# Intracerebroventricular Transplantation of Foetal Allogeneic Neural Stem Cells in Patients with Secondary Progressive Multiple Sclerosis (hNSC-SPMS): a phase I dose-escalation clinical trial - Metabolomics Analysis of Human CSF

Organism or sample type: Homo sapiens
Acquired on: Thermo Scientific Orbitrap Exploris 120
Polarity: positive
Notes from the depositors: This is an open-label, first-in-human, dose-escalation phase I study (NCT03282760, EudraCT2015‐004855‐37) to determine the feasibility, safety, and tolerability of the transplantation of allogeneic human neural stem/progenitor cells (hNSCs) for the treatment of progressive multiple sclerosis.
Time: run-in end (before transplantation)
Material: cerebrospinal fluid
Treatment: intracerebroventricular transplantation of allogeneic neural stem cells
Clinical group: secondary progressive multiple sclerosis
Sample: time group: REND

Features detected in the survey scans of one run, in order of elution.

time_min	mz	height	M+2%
3.53	703.455	9.9e4	-
3.53	524.129	7.0e4	28
3.53	716.230	7.9e5	37
3.53	721.185	7.4e5	38
3.53	124.087	4.1e5	-
3.53	767.136	2.3e5	43
3.53	889.233	1.9e5	-
3.53	890.234	1.8e5	-
3.53	794.061	1.0e5	-
3.53	429.089	7.0e4	-
3.53	179.093	7.0e4	-
3.53	893.231	5.4e4	-
3.54	593.158	2.3e5	35
3.54	667.177	8.7e4	38
3.54	163.098	1.3e5	-
3.54	431.068	8.7e4	-
3.55	727.144	6.6e4	-
3.55	780.191	6.1e5	54
3.55	103.956	3.5e5	-
3.55	284.295	3.2e5	-
3.56	770.062	6.7e4	-
3.56	85.076	8.0e5	-
3.56	124.087	5.5e5	-
3.56	83.060	4.9e5	-
3.56	113.071	4.7e5	-
3.56	87.092	1.6e5	-
3.56	686.219	1.3e5	40
3.56	101.071	1.2e5	-
3.56	691.175	8.2e4	37
3.57	103.956	3.7e5	-
3.57	702.864	5.2e4	-
3.58	270.978	8.7e4	-
3.58	769.561	8.5e4	-
3.58	647.166	7.0e4	33
3.58	112.018	6.2e4	-
3.58	783.069	1.0e5	-
3.58	784.078	8.5e4	-
3.60	271.227	6.2e4	-
3.60	718.209	7.1e5	42
3.60	430.914	4.5e5	-
3.60	498.901	2.2e5	-
3.60	610.185	1.7e5	-
3.61	158.964	6.2e5	-
3.61	362.926	4.9e5	-
3.61	294.939	2.7e5	-
3.61	105.954	1.9e5	-
3.61	135.003	1.2e5	-
3.61	216.923	9.6e4	-
3.61	771.070	7.0e4	-
3.61	184.986	7.0e4	-
3.61	85.076	5.0e5	-
3.61	98.512	2.7e5	-
3.61	83.060	2.0e5	-
3.62	808.077	1.2e5	-
3.62	770.568	8.9e4	-
3.62	227.955	8.4e4	-
3.63	536.166	4.4e5	24
3.63	777.137	5.7e4	-
3.63	704.193	8.6e5	42
3.63	767.136	1.3e5	49
3.63	541.121	1.1e5	-
3.63	472.902	7.5e4	-
3.63	745.154	7.3e4	51
3.63	785.085	5.8e4	-
3.63	229.141	5.3e4	-
3.64	669.156	4.6e5	35
3.64	762.181	3.3e5	49
3.64	87.092	3.0e5	-
3.64	97.076	2.4e5	-
3.64	782.061	1.6e5	-
3.64	101.071	1.5e5	-
3.64	125.071	9.1e4	-
3.64	612.182	7.5e4	-
3.64	165.114	7.4e4	-
3.64	82.053	6.4e4	-
3.64	299.258	5.6e4	-
3.64	693.117	1.8e5	44
3.64	811.669	5.1e4	-
3.65	688.162	2.2e5	34
3.65	174.128	1.6e5	-
3.65	213.142	1.1e5	-
3.65	141.959	5.8e4	-
3.66	141.102	8.3e4	-
3.66	100.112	6.8e4	-
3.66	310.310	3.0e5	-
3.66	111.020	1.3e5	-
3.66	299.079	8.8e4	-
3.67	223.064	6.9e5	-
3.67	797.161	4.7e5	56
3.67	373.098	3.3e5	-
3.67	807.262	3.1e5	-
3.67	308.026	3.0e5	-
3.67	322.078	2.6e5	-
3.67	535.171	2.5e5	-
3.67	356.069	2.4e5	-
3.67	807.165	1.9e5	-
3.67	171.149	7.9e4	-
3.67	188.092	7.1e4	-
3.67	733.556	6.3e4	-
3.67	594.159	6.1e4	-
3.67	248.059	3.9e5	-
3.67	725.163	3.5e5	-
3.67	765.160	2.4e5	-
3.67	359.029	2.2e5	-
3.67	766.165	2.1e5	-
3.67	727.163	1.7e5	-
3.67	761.209	1.3e5	-
3.67	430.089	1.2e5	-
3.67	813.619	1.2e5	-
3.67	851.558	1.1e5	-
3.67	301.059	1.0e5	-
3.67	791.248	7.7e4	-
3.67	373.081	7.7e4	-
3.67	190.071	7.5e4	-
3.67	323.077	7.5e4	-
3.67	75.100	6.4e4	-
3.67	521.118	6.3e4	-
3.68	167.055	1.4e5	-
3.68	431.086	9.9e4	-
3.68	805.266	8.1e5	-
3.68	780.192	6.4e5	-
3.68	849.176	3.0e5	-
3.68	382.045	1.9e5	-
3.68	645.455	1.4e5	-
3.68	587.465	9.2e4	-
3.68	808.169	8.0e4	-
3.68	852.172	7.7e4	-
3.68	407.066	6.1e4	-
3.68	73.046	5.8e4	-
3.69	297.083	6.3e5	-
3.69	299.062	5.4e5	-
3.69	503.108	5.1e5	-
3.69	389.112	4.0e5	18
3.69	429.089	3.9e5	-
3.69	917.164	2.0e5	-
3.69	281.051	1.7e5	-
3.69	298.082	1.6e5	-
3.69	224.063	1.4e5	-
3.69	149.045	1.3e5	-
3.69	768.158	1.2e5	-
3.69	415.037	1.2e5	-
3.69	150.128	1.1e5	-
3.69	67.042	9.3e4	-
3.69	871.159	8.6e4	-
3.69	372.100	5.6e5	10
3.69	726.167	2.7e5	-
3.69	505.105	1.3e5	-
3.69	158.096	9.6e4	-
3.69	448.117	8.4e4	-
3.69	341.018	8.0e4	-
3.69	360.028	5.7e4	-
3.70	851.172	1.7e5	-
3.70	808.261	1.3e5	-
3.70	88.076	7.0e4	-
3.70	357.067	1.9e5	-
3.70	225.061	1.0e5	-
3.70	504.108	1.7e5	-
3.70	800.162	1.5e5	-
3.70	300.061	1.2e5	-
3.70	229.141	1.0e5	-
3.70	930.226	1.0e5	-
3.70	249.059	7.5e4	-
3.70	100.112	5.8e4	-
3.71	80.050	6.8e5	-
3.71	601.429	2.5e5	-
3.71	919.159	1.3e5	-
3.71	170.096	1.0e5	-
3.71	79.029	1.1e5	-
3.71	237.080	6.6e4	-
3.72	596.473	9.2e4	-
3.72	558.406	8.3e4	-
3.72	913.198	6.1e4	-
3.73	552.448	1.2e5	-
3.73	779.135	7.4e4	-
3.73	579.106	6.0e4	-
3.73	114.073	5.8e4	-
3.73	924.270	5.2e4	-
3.73	557.403	2.9e5	-
3.73	597.117	6.3e4	-
3.73	912.199	6.1e4	-
3.73	732.224	5.8e4	-
3.74	83.060	7.5e5	-
3.74	124.087	5.8e5	-
3.74	87.092	2.9e5	-
3.74	777.137	2.1e5	-
3.74	513.376	3.8e5	-
3.74	745.154	1.3e5	64
3.74	926.249	6.9e4	-
3.74	808.224	6.6e4	-
3.74	508.421	5.6e4	-
3.74	88.076	6.7e4	-
3.74	667.177	6.4e4	-
3.75	110.521	7.4e4	-
3.75	931.203	8.6e4	78
3.76	469.350	2.4e5	-
3.76	464.395	6.2e4	-
3.76	130.533	6.8e4	-
3.77	590.267	2.9e5	21
3.77	389.112	2.0e5	-
3.77	336.326	1.7e5	-
3.77	261.131	9.2e4	-
3.77	944.052	5.8e4	-
3.77	367.246	1.1e5	-
3.77	383.204	9.3e4	-
3.77	217.105	9.1e4	-
3.77	291.193	7.2e4	-
3.77	822.596	6.7e4	-
3.77	876.063	6.0e4	-
3.77	557.174	6.0e4	-
3.77	930.037	5.6e4	-
3.77	573.241	5.4e4	-
3.78	808.077	4.2e5	23
3.78	69.045	2.3e5	-
3.78	784.078	2.2e5	-
3.78	819.575	2.0e5	-
3.78	771.070	1.9e5	-
3.78	769.561	1.8e5	-
3.78	411.094	1.6e5	-
3.78	822.523	9.8e4	-
3.78	105.043	9.0e4	-
3.78	787.071	9.0e4	-
3.78	795.204	8.7e4	-
3.78	769.053	7.8e4	-
3.78	307.188	6.3e4	-
3.78	945.561	6.1e4	-
3.78	790.248	6.1e4	-
3.78	964.535	5.5e4	-
3.78	874.555	5.7e5	-
3.78	102.128	4.2e5	-
3.78	807.069	4.2e5	-
3.78	707.170	3.9e5	50
3.78	916.527	2.9e5	-
3.78	135.003	2.3e5	-
3.78	896.548	1.3e5	-
3.78	942.543	1.2e5	-
3.78	293.209	1.2e5	-
3.78	883.539	1.1e5	-
3.78	862.555	1.1e5	-
3.78	815.047	1.1e5	-
3.78	841.568	1.0e5	-
3.78	840.561	9.8e4	-
3.78	321.240	9.5e4	-
3.78	798.570	9.3e4	-
3.78	902.585	9.0e4	-
3.78	849.041	8.7e4	-
3.78	908.549	8.7e4	-
3.78	353.266	8.5e4	-
3.78	951.526	8.2e4	-
3.78	319.224	7.9e4	-
3.78	882.533	7.6e4	-
3.78	812.079	6.0e4	-
3.78	112.112	5.9e4	-
3.78	854.576	5.6e4	-
3.78	775.702	5.5e4	-
3.78	875.057	5.1e4	-
3.79	540.890	4.9e5	-
3.79	216.923	3.8e5	-
3.79	83.060	3.6e5	-
3.79	420.885	2.9e5	-
3.79	488.873	2.3e5	-
3.79	352.898	1.9e5	-
3.79	556.860	1.6e5	-
3.79	764.557	1.5e5	-
3.79	101.071	1.2e5	-
3.79	833.651	1.2e5	-
3.79	818.568	1.1e5	-
3.79	422.882	9.6e4	-
3.79	861.547	8.6e4	-
3.79	327.253	7.4e4	-
3.79	836.670	7.4e4	-
3.79	406.338	7.1e4	-
3.79	114.066	7.0e4	-
3.79	831.573	6.9e4	-
3.79	798.092	6.9e4	-
3.79	895.541	6.3e4	-
3.79	770.852	8.9e5	-
3.79	521.118	7.5e5	29
3.79	838.839	7.4e5	-
3.79	850.555	6.8e5	14
3.79	781.054	6.0e5	-
3.79	782.061	5.7e5	-
3.79	876.571	5.7e5	-
3.79	793.560	5.6e5	-
3.79	608.877	5.3e5	-
3.79	794.606	5.1e5	28
3.79	906.827	4.4e5	-
3.79	472.902	4.2e5	-
3.79	754.536	4.0e5	-
3.79	124.087	3.8e5	-
3.79	816.588	3.7e5	-
3.79	790.573	3.5e5	-
3.79	900.571	3.3e5	-
3.79	693.118	2.7e5	36
3.79	770.568	2.3e5	-
3.79	742.575	2.2e5	-
3.79	744.853	2.2e5	-
3.79	676.864	2.1e5	-
3.79	797.589	1.8e5	-
3.79	742.196	1.7e5	-
3.79	811.670	1.7e5	-
3.79	270.978	1.6e5	-
3.79	84.081	1.6e5	-
3.79	792.590	1.6e5	-
3.79	856.583	1.3e5	-
3.79	343.212	1.1e5	-
3.79	768.552	1.1e5	-
3.79	880.827	1.1e5	-
3.79	756.553	1.1e5	-
3.79	728.521	9.9e4	-
3.79	827.554	8.8e4	-
3.79	345.898	8.5e4	-
3.79	789.560	8.2e4	-
3.79	535.170	8.1e4	-
3.79	819.607	7.4e4	-
3.79	481.873	7.3e4	-
3.79	768.591	4.8e5	-
3.79	766.575	2.7e5	-
3.79	649.124	2.5e5	-
3.79	744.591	2.4e5	-
3.79	537.150	1.6e5	-
3.79	813.685	1.5e5	-
3.79	785.653	1.1e5	-
3.80	105.954	4.8e5	-
3.80	145.979	4.4e5	-
3.80	433.819	7.1e5	-
3.80	405.824	6.8e5	-
3.80	131.035	6.4e5	-
3.80	505.749	5.4e5	-
3.80	290.887	5.3e5	-
3.80	785.530	5.2e5	-
3.80	264.873	4.2e5	-
3.80	688.162	2.8e5	-
3.80	67.996	2.5e5	-
3.80	313.929	2.2e5	-
3.80	130.159	1.9e5	-
3.81	105.520	8.9e5	-
3.81	151.035	8.7e5	-
3.81	119.029	8.5e5	-
3.81	413.267	8.3e5	-
3.81	157.974	8.2e5	-
3.81	420.290	8.2e5	-
3.81	505.729	7.9e5	-
3.81	112.518	7.7e5	-
3.81	302.916	7.6e5	-
3.81	129.536	6.8e5	-
3.81	364.798	6.6e5	-
3.81	303.904	6.5e5	-
3.81	203.022	6.4e5	-
3.81	799.544	6.3e5	-
3.81	183.982	6.3e5	-
3.81	859.499	6.3e5	-
3.81	200.996	6.3e5	-
3.81	296.038	6.3e5	-
3.81	142.991	6.1e5	-
3.81	418.758	6.1e5	-
3.81	464.723	6.0e5	-
3.81	762.592	5.9e5	-
3.81	291.885	5.8e5	-
3.81	94.546	5.5e5	-
3.81	73.532	5.5e5	-
3.81	119.528	5.4e5	-
3.81	226.012	5.2e5	-
3.81	478.715	5.1e5	-
3.81	858.495	5.0e5	-
3.81	157.988	4.9e5	-
3.81	117.530	4.8e5	-
3.81	288.889	4.8e5	-
3.81	410.751	4.8e5	-
3.81	118.029	4.7e5	-
3.81	95.044	4.6e5	-
3.81	787.541	4.5e5	-
3.81	145.954	4.4e5	-
3.81	307.900	4.4e5	-
3.81	331.914	4.3e5	-
3.81	300.921	4.2e5	-
3.81	406.274	4.0e5	-
3.81	332.911	4.0e5	-
3.81	197.001	4.0e5	-
3.81	201.991	3.9e5	-
3.81	398.751	3.8e5	-
3.81	123.040	3.8e5	-
3.81	812.551	3.6e5	-
3.81	133.033	3.5e5	-
3.81	409.820	3.5e5	-
3.81	558.000	3.4e5	-
3.81	500.227	3.3e5	-
3.81	413.756	3.3e5	-
3.81	72.937	3.2e5	-
3.81	94.547	3.2e5	-
3.81	431.756	3.0e5	-
3.81	407.066	2.9e5	-
3.81	491.724	2.9e5	-
3.81	466.706	2.9e5	-
3.81	208.015	2.9e5	-
3.81	811.546	2.8e5	-
3.81	77.500	2.8e5	-
3.81	456.168	2.7e5	-
3.81	431.766	2.7e5	-
3.81	206.018	2.6e5	-
3.81	399.758	2.5e5	-
